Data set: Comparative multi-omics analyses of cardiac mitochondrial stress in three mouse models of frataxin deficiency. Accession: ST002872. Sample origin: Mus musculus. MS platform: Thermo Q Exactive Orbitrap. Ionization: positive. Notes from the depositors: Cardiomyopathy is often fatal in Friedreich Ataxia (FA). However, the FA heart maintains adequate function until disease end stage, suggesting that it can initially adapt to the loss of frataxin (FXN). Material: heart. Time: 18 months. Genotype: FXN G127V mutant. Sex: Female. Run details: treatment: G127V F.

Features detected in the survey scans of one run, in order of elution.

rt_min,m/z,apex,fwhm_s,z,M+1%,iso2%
10.84,175.108,6.1e4,18,-,-,-
10.84,248.124,5.9e4,7,-,-,-
10.84,144.983,5.2e4,10,-,-,-
10.84,86.071,4.5e4,16,-,-,-
10.84,168.069,4.4e4,12,-,-,-
10.84,156.066,4.3e4,19,-,-,-
10.86,542.069,4.2e5,10,1,19,-
10.86,266.123,3.5e5,13,-,-,-
10.86,349.118,3.0e5,17,-,-,-
10.86,428.037,1.5e5,10,-,-,-
10.86,371.551,1.3e5,6,-,-,-
10.86,737.614,1.2e5,6,-,-,-
10.86,172.072,1.1e5,15,-,-,-
10.86,158.081,1.1e5,27,-,-,-
10.86,216.087,8.7e4,12,-,-,-
10.86,270.108,8.0e4,16,-,-,-
10.86,676.103,7.9e4,11,-,-,-
10.86,683.090,7.8e4,5,-,-,-
10.86,524.059,7.5e4,10,-,-,-
10.86,724.084,7.4e4,7,-,-,-
10.86,373.172,7.3e4,11,-,-,-
10.86,209.104,6.6e4,8,-,-,-
10.86,351.535,5.5e4,6,-,-,-
10.86,124.052,5.2e4,10,-,-,-
10.86,259.191,5.0e4,24,-,-,-
10.86,196.081,4.3e4,6,-,-,-
10.88,231.098,3.1e5,17,-,-,-
10.88,73.788,3.0e5,10,-,-,-
10.88,230.096,1.8e5,12,-,-,-
10.88,181.108,1.7e5,10,-,-,-
10.88,164.082,1.3e5,15,-,-,-
10.88,401.215,1.0e5,11,-,-,-
10.88,132.083,9.4e4,12,-,-,-
10.88,152.082,8.8e4,27,-,-,-
10.88,127.087,8.5e4,411,-,-,-
10.88,200.068,8.0e4,10,-,-,-
10.88,213.094,8.0e4,13,-,-,-
10.88,327.008,7.4e4,22,-,-,-
10.88,329.149,6.9e4,11,-,-,-
10.88,316.150,6.8e4,12,-,-,-
10.88,185.021,4.7e4,12,-,-,-
10.88,180.077,4.4e4,11,-,-,-
10.88,156.984,3.9e4,11,-,-,-
10.90,163.071,4.4e5,11,-,-,-
10.90,210.088,4.1e5,11,-,-,-
10.90,272.172,3.3e5,12,-,-,-
10.90,359.193,2.8e5,8,1,13,-
10.90,148.061,2.6e5,13,-,-,-
10.90,329.193,2.4e5,12,-,-,-
10.90,164.128,2.1e5,24,-,-,-
10.90,320.091,1.9e5,10,-,-,-
10.90,239.139,1.8e5,17,-,-,-
10.90,150.076,1.7e5,11,-,-,-
10.90,244.166,1.7e5,18,-,-,-
10.90,246.156,1.4e5,13,-,-,-
10.90,333.169,1.3e5,13,-,-,-
10.90,157.074,1.2e5,16,-,-,-
10.90,228.111,1.2e5,10,-,-,-
10.90,350.102,1.1e5,12,-,-,-
10.90,249.096,1.1e5,10,-,-,-
10.90,270.148,1.1e5,12,-,-,-
10.90,269.136,9.4e4,8,-,-,-
10.90,144.102,8.1e4,24,-,-,-
10.90,175.119,6.6e4,11,-,-,-
10.90,178.050,5.6e4,11,-,-,-
10.90,136.039,4.0e4,15,-,-,-
10.90,154.086,3.8e4,22,-,-,-
10.92,537.223,2.7e5,11,1,26,-
10.92,269.115,2.4e5,10,2,27,-
10.92,238.045,2.2e5,8,-,-,-
10.92,176.092,1.8e5,34,-,-,-
10.92,245.113,1.0e5,15,-,-,-
10.92,223.059,9.4e4,24,-,-,-
10.92,338.156,9.2e4,11,-,-,-
10.92,346.161,8.8e4,11,-,-,-
10.92,127.050,8.6e4,29,-,-,-
10.92,879.173,8.4e4,7,-,-,-
10.92,302.135,8.2e4,15,-,-,-
10.92,150.058,7.2e4,17,-,-,-
10.92,162.076,6.3e4,24,-,-,-
10.92,241.155,5.8e4,22,-,-,-
10.92,172.170,5.2e4,19,-,-,-
10.92,147.113,4.5e4,19,-,-,-
10.94,365.105,1.5e5,10,-,-,-
10.94,250.094,1.1e5,14,-,-,-
10.94,301.187,8.5e4,10,-,-,-
10.94,234.077,7.5e4,12,-,-,-
10.94,199.057,6.2e4,11,-,-,-
10.94,473.120,5.7e4,8,-,-,-
10.94,536.166,5.3e4,11,-,-,-
10.94,211.097,5.2e4,34,-,-,-
10.96,637.136,1.4e5,7,-,-,-
10.96,103.087,1.1e5,47,-,-,-
10.96,323.145,1.0e5,14,-,-,-
10.96,298.097,1.0e5,12,-,-,-
10.96,362.102,7.8e4,10,-,-,-
10.96,214.059,7.4e4,6,-,-,-
10.96,218.150,5.5e4,5,-,-,-
10.96,392.034,5.5e4,5,-,-,-
10.96,435.161,5.1e4,7,-,-,-
10.96,124.052,4.9e4,7,-,-,-
10.98,563.127,1.6e5,7,-,-,-
10.98,688.115,1.3e5,7,-,-,-
10.98,218.114,1.3e5,21,-,-,-
10.98,545.149,1.1e5,10,-,-,-
10.98,213.051,9.4e4,13,-,-,-
10.98,359.156,9.0e4,14,-,-,-
10.98,387.191,8.7e4,11,-,-,-
10.98,142.050,8.6e4,23,-,-,-
10.98,469.071,8.2e4,15,-,-,-
10.98,88.039,8.1e4,16,-,-,-
10.98,215.139,7.2e4,11,-,-,-
10.98,153.077,7.0e4,13,-,-,-
10.98,188.128,5.6e4,17,-,-,-
10.98,366.170,5.2e4,5,-,-,-
10.98,820.148,4.8e4,5,-,-,-
10.98,713.067,4.6e4,5,-,-,-
10.98,144.048,4.6e4,23,-,-,-
11.00,159.083,1.8e5,10,-,-,-
11.00,164.092,1.6e5,13,-,-,-
11.00,333.570,9.9e4,10,-,-,-
11.00,262.142,8.9e4,13,-,-,-
11.00,283.042,8.8e4,13,-,-,-
11.00,84.081,6.7e4,30,-,-,-
11.00,133.076,3.4e4,12,-,-,-
11.02,141.066,2.5e5,19,-,-,-
11.02,97.028,1.9e5,6,-,-,-
11.02,541.148,9.6e4,10,-,-,-
11.02,191.082,4.7e4,8,-,-,-
11.04,158.093,2.2e5,18,-,-,-
11.04,160.074,2.1e5,17,-,-,-
11.04,179.081,4.4e4,10,-,-,-
11.06,133.097,2.5e5,18,-,-,-
11.06,70.065,2.4e5,17,-,-,-
11.06,218.102,9.5e4,24,-,-,-
11.06,98.983,8.8e4,5,-,-,-
11.06,160.062,6.9e4,7,-,-,-
11.06,153.102,4.7e4,6,-,-,-
11.08,114.055,3.2e5,20,-,-,-
11.08,137.065,3.0e5,11,-,-,-
11.08,130.098,2.0e5,16,-,-,-
11.08,275.124,8.5e4,17,-,-,-
11.08,252.108,7.2e4,17,-,-,-
11.08,115.050,6.9e4,5,-,-,-
11.08,430.061,6.7e4,19,-,-,-
11.08,136.065,3.4e4,8,-,-,-
11.10,87.016,2.3e5,17,-,-,-
11.10,251.070,2.2e5,14,-,-,-
11.10,717.116,2.0e5,18,1,29,-
11.10,74.013,2.0e5,16,-,-,-
11.10,427.044,1.1e5,6,-,-,-
11.10,185.092,7.9e4,7,-,-,-
11.10,74.012,7.7e4,16,-,-,-
11.10,97.026,7.6e4,16,-,-,-
11.10,77.234,7.4e4,12,-,-,-
11.10,176.130,6.9e4,6,-,-,-
11.10,411.066,5.1e4,12,-,-,-
11.10,176.041,4.9e4,16,-,-,-
11.12,77.236,2.1e5,12,-,-,-
11.12,137.059,1.4e5,18,-,-,-
11.12,870.229,1.2e5,10,-,-,-
11.12,262.103,7.7e4,11,-,-,-
11.12,119.035,5.8e4,12,-,-,-
11.12,77.347,3.3e4,8,-,-,-
11.12,181.024,3.3e4,12,-,-,-
11.14,97.028,2.6e5,11,-,-,-
11.14,184.090,1.0e5,13,-,-,-
11.14,136.057,9.0e4,14,-,-,-
11.16,348.088,4.5e5,19,-,-,-
11.16,98.984,1.4e5,8,-,-,-
11.16,304.176,7.7e4,42,-,-,-
11.16,117.074,6.5e4,13,-,-,-
11.16,74.125,3.3e4,12,-,-,-
11.18,360.150,2.1e5,31,-,-,-
11.18,878.200,1.8e5,12,1,35,-
11.18,140.011,1.5e5,10,-,-,-
11.18,128.143,9.1e4,411,-,-,-
11.18,635.138,7.5e4,10,-,-,-
11.18,164.074,6.1e4,23,-,-,-
11.20,270.064,3.4e5,14,-,-,-
11.20,125.000,3.4e5,12,-,-,-
11.20,166.027,2.7e5,12,-,-,-
11.20,359.169,2.4e5,11,-,-,-
11.20,97.076,9.0e4,382,-,-,-
11.20,186.185,6.6e4,12,-,-,-
11.20,116.107,6.4e4,7,-,-,-
11.20,241.129,5.6e4,10,-,-,-
11.20,186.113,5.4e4,22,-,-,-
11.20,170.096,3.8e4,19,-,-,-
11.22,379.129,1.8e5,12,-,-,-
11.22,122.083,1.3e5,11,-,-,-
11.22,95.024,8.8e4,86,-,-,-
11.22,287.037,6.1e4,10,-,-,-
11.24,131.163,8.1e4,380,-,-,-
11.24,112.076,7.2e4,379,-,-,-
11.24,482.198,6.2e4,10,-,-,-
11.24,849.197,5.8e4,7,-,-,-
11.24,201.123,5.5e4,15,-,-,-
11.24,163.075,4.6e4,23,-,-,-
11.26,483.187,1.5e5,10,-,-,-
11.26,395.161,9.9e4,11,-,-,-
11.26,553.119,8.3e4,9,-,-,-
11.26,123.057,7.7e4,10,-,-,-
11.26,838.220,6.9e4,7,-,-,-
11.26,207.124,4.8e4,10,-,-,-
11.26,84.057,4.5e4,18,-,-,-
11.26,159.100,4.5e4,12,-,-,-
11.26,173.092,4.4e4,11,-,-,-
11.26,435.161,4.1e4,12,-,-,-
11.28,428.179,3.7e5,10,-,-,-
11.28,77.021,1.1e5,16,-,-,-
11.28,308.115,1.1e5,8,-,-,-
11.28,962.238,8.7e4,10,1,42,-
11.28,457.168,7.8e4,23,-,-,-
11.28,336.140,5.2e4,10,-,-,-
11.28,91.058,3.6e4,10,-,-,-
11.30,179.049,4.5e5,16,-,-,-
11.30,156.042,6.4e4,17,-,-,-
11.30,290.080,6.4e4,12,-,-,-
11.30,146.118,5.3e4,11,-,-,-
11.30,456.201,5.1e4,9,-,-,-
11.30,199.039,5.1e4,22,-,-,-
11.30,238.092,3.6e4,21,-,-,-
11.32,519.180,2.0e5,15,-,-,-
11.32,513.140,1.8e5,10,-,-,-
11.32,291.065,1.1e5,12,-,-,-
11.32,218.114,1.1e5,50,-,-,-
11.32,162.022,9.6e4,15,-,-,-
11.32,76.021,8.3e4,12,-,-,-
11.32,227.103,7.0e4,16,-,-,-
11.32,156.138,5.2e4,377,-,-,-
11.32,984.217,5.1e4,6,-,-,-
11.32,239.128,3.3e4,24,-,-,-
11.34,233.059,2.9e5,13,-,-,-
11.34,677.137,2.1e5,16,1,31,-
11.34,283.042,1.3e5,13,-,-,-
11.34,653.123,8.5e4,10,-,-,-
11.34,245.059,7.4e4,16,-,-,-
11.34,358.073,7.2e4,13,-,-,-
11.34,387.064,6.7e4,10,-,-,-
11.34,105.074,5.8e4,94,-,-,-
11.34,366.144,5.0e4,10,-,-,-
11.34,184.046,4.6e4,11,-,-,-
11.34,693.101,4.4e4,9,-,-,-
11.36,637.158,3.0e5,10,1,22,-
11.36,290.087,2.3e5,15,1,15,-
11.36,306.076,6.2e4,21,-,-,-
11.36,633.192,5.8e4,7,-,-,-
11.36,72.081,5.4e4,11,-,-,-
11.36,108.081,4.8e4,29,-,-,-
11.36,156.066,3.6e4,12,-,-,-
11.36,140.046,3.3e4,12,-,-,-
11.38,76.076,7.3e4,46,-,-,-
11.38,232.129,6.8e4,12,-,-,-
11.38,182.058,5.9e4,7,-,-,-
11.38,142.032,5.2e4,21,-,-,-
11.40,175.082,1.1e5,16,-,-,-
11.40,262.151,7.0e4,15,-,-,-
11.40,190.119,6.4e4,10,-,-,-
11.40,182.081,4.9e4,371,-,-,-
11.40,699.118,4.9e4,10,-,-,-
11.40,174.113,3.7e4,6,-,-,-
11.40,151.051,3.4e4,9,-,-,-
11.42,346.047,3.3e5,11,-,-,-
11.42,148.080,2.4e5,9,-,-,-
11.42,493.092,1.9e5,10,-,-,-
11.42,180.045,8.2e4,30,-,-,-
11.42,171.138,6.6e4,47,-,-,-
11.42,659.139,5.5e4,10,-,-,-
11.42,401.140,4.7e4,18,-,-,-
11.42,536.166,4.3e4,69,-,-,-
11.42,252.108,3.9e4,9,-,-,-
11.45,222.080,4.6e5,12,1,11,-
11.45,157.061,3.9e5,11,-,-,-
11.45,172.072,3.3e5,15,-,-,-
11.45,352.055,2.0e5,11,-,-,-
11.45,365.105,1.4e5,11,-,-,-
11.45,473.162,1.4e5,9,-,-,-
11.45,477.114,8.5e4,12,-,-,-
11.45,168.077,7.2e4,270,-,-,-
11.45,122.085,6.4e4,55,-,-,-
11.45,505.127,5.6e4,7,-,-,-
11.45,120.081,5.2e4,15,-,-,-
11.45,149.081,4.9e4,15,-,-,-
11.45,154.061,4.9e4,381,-,-,-
11.45,223.093,4.6e4,13,-,-,-
11.45,320.134,4.5e4,23,-,-,-
11.45,210.113,4.5e4,37,-,-,-
11.45,252.083,4.4e4,15,-,-,-
11.45,340.081,3.9e4,12,-,-,-
11.45,420.332,3.8e4,222,-,-,-
11.45,490.225,3.8e4,5,-,-,-
11.45,89.115,3.6e4,9,-,-,-
11.47,270.101,3.8e5,13,-,-,-
11.47,247.094,1.3e5,26,-,-,-
11.47,130.055,1.1e5,11,-,-,-
11.47,345.140,7.3e4,18,-,-,-
11.47,337.079,6.6e4,12,-,-,-
11.47,165.066,6.3e4,373,-,-,-
11.47,386.215,6.0e4,10,-,-,-
11.47,275.171,5.9e4,16,-,-,-
11.47,234.097,5.8e4,12,-,-,-
11.47,357.123,4.9e4,9,-,-,-
11.49,249.108,2.0e5,11,-,-,-
11.49,131.034,1.6e5,13,-,-,-
11.49,292.083,9.0e4,9,-,-,-
11.49,131.047,7.4e4,10,-,-,-
11.49,157.134,7.3e4,374,-,-,-
11.49,117.102,6.4e4,375,-,-,-
11.49,332.078,6.3e4,13,-,-,-
11.49,294.228,5.9e4,377,-,-,-
11.49,595.159,5.3e4,20,-,-,-
11.49,289.162,5.0e4,18,-,-,-
11.49,533.071,5.0e4,10,-,-,-
11.49,205.053,4.6e4,9,-,-,-
11.49,141.102,4.3e4,163,-,-,-
11.49,147.084,4.2e4,29,-,-,-
11.49,165.102,3.9e4,79,-,-,-
11.51,233.150,4.2e5,12,-,-,-
11.51,480.114,2.7e5,10,-,-,-
11.51,345.096,2.6e5,10,-,-,-
11.51,245.075,2.5e5,10,-,-,-
11.51,335.064,2.4e5,13,-,-,-
11.51,152.038,2.3e5,13,-,-,-
11.51,220.025,2.2e5,11,-,-,-
11.51,227.034,1.2e5,17,-,-,-
11.51,189.087,1.2e5,15,-,-,-
11.51,317.095,1.1e5,10,-,-,-
11.51,186.034,1.1e5,83,-,-,-
11.51,304.100,1.1e5,10,-,-,-
11.51,166.052,1.0e5,52,-,-,-
11.51,110.071,9.9e4,41,-,-,-
11.51,147.113,7.7e4,36,-,-,-
11.51,367.122,7.3e4,7,-,-,-
11.51,242.007,6.3e4,7,-,-,-
11.51,175.119,6.2e4,35,-,-,-
11.51,230.051,6.1e4,14,-,-,-
11.51,730.237,6.0e4,14,-,-,-
11.51,637.233,5.4e4,9,-,-,-
11.51,111.092,5.4e4,54,-,-,-
11.51,319.120,4.8e4,27,-,-,-
11.51,319.072,4.6e4,12,-,-,-
11.51,568.185,4.1e4,10,-,-,-
11.51,178.123,4.0e4,286,-,-,-
11.51,635.138,3.7e4,11,-,-,-
11.51,124.051,3.6e4,107,-,-,-
11.51,206.114,3.4e4,5,-,-,-
11.53,295.114,4.2e5,11,1,11,-
11.53,170.042,2.3e5,11,-,-,-
11.53,206.049,2.1e5,12,-,-,-
11.53,667.136,1.9e5,14,1,25,-
11.53,282.118,1.3e5,13,-,-,-
11.53,688.115,1.2e5,10,-,-,-
11.53,172.061,1.2e5,11,-,-,-
11.53,205.082,1.1e5,12,-,-,-
11.53,139.123,1.1e5,414,-,-,-
11.53,392.034,1.1e5,19,-,-,-
11.53,371.056,9.3e4,15,-,-,-
11.53,464.136,8.5e4,10,-,-,-
11.53,195.032,8.3e4,50,-,-,-
11.53,345.106,7.9e4,11,-,-,-
11.53,172.116,7.3e4,82,-,-,-
11.53,332.039,6.7e4,12,-,-,-
11.53,341.219,5.9e4,15,-,-,-
11.53,178.050,4.9e4,43,-,-,-
11.53,287.055,4.4e4,11,-,-,-
11.53,85.028,4.1e4,7,-,-,-
11.55,435.128,4.3e5,10,1,9,-
11.55,97.040,2.3e5,422,-,-,-
11.55,268.060,1.3e5,16,-,-,-
11.55,191.037,1.2e5,11,-,-,-
11.55,165.114,7.1e4,78,-,-,-
11.55,310.114,7.0e4,9,-,-,-
11.55,339.077,7.0e4,12,-,-,-
11.55,187.019,5.7e4,12,-,-,-
11.55,172.170,5.0e4,31,-,-,-
11.55,174.076,4.9e4,359,-,-,-
11.55,680.124,4.8e4,11,-,-,-
11.55,154.005,4.6e4,44,-,-,-
11.55,157.074,4.6e4,31,-,-,-
11.55,146.060,4.4e4,373,-,-,-
11.55,118.065,4.3e4,10,-,-,-
11.55,198.124,4.3e4,12,-,-,-
11.57,124.087,3.5e5,379,-,-,-
11.57,652.230,3.2e5,10,1,25,-
11.57,310.057,2.9e5,14,-,-,-
11.57,425.045,1.9e5,31,-,-,-
11.57,180.087,1.7e5,12,-,-,-
11.57,261.156,1.5e5,12,-,-,-
11.57,339.065,1.3e5,14,-,-,-
11.57,466.125,1.3e5,10,-,-,-
11.57,355.042,9.9e4,12,-,-,-
11.57,502.096,8.8e4,9,-,-,-
11.57,359.148,8.7e4,12,-,-,-
11.57,279.155,8.4e4,20,-,-,-
11.57,139.018,8.3e4,38,-,-,-
11.57,361.059,8.2e4,6,-,-,-
11.57,274.103,8.0e4,15,-,-,-
11.57,149.023,7.7e4,28,-,-,-
11.57,234.145,7.7e4,12,-,-,-
